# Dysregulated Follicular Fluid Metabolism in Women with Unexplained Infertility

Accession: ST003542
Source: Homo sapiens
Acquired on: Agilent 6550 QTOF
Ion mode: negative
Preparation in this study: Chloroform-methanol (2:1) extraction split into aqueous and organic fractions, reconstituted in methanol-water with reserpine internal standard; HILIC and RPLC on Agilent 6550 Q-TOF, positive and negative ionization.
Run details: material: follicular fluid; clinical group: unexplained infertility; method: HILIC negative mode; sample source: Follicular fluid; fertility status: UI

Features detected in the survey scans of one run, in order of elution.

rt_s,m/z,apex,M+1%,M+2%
293,897.032,1.9e3,81,97
293,799.024,1.8e3,-,-
293,671.017,1.8e3,-,-
294,688.944,3.2e3,-,-
294,941.035,2.2e3,67,-
294,821.024,2.2e3,-,-
294,991.037,2.1e3,71,109
294,839.020,2.0e3,-,-
294,977.043,2.0e3,75,-
294,957.041,2.0e3,-,-
294,845.033,1.9e3,77,85
294,759.025,1.9e3,-,-
294,761.028,1.9e3,-,-
294,881.032,1.9e3,-,-
294,777.027,1.8e3,-,-
294,829.031,1.8e3,-,-
294,893.028,1.8e3,89,101
296,896.574,3.7e3,66,-
296,906.603,2.9e3,61,-
296,973.038,2.2e3,65,-
296,877.033,2.1e3,64,104
296,823.031,2.0e3,-,-
296,963.038,2.0e3,76,103
296,967.036,2.0e3,76,-
296,805.032,1.9e3,74,95
296,999.038,1.9e3,-,-
296,765.028,1.9e3,72,-
296,887.037,1.9e3,74,-
296,741.024,1.9e3,-,-
298,753.025,2.1e3,-,-
298,933.034,2.1e3,76,100
298,911.034,1.9e3,-,-
298,891.031,1.9e3,-,-
298,861.031,1.8e3,-,-
298,569.472,1.8e3,-,-
298,703.017,1.8e3,58,-
298,771.025,1.8e3,-,-
301,638.947,3.4e3,-,-
301,981.042,2.1e3,71,99
301,893.040,2.1e3,77,-
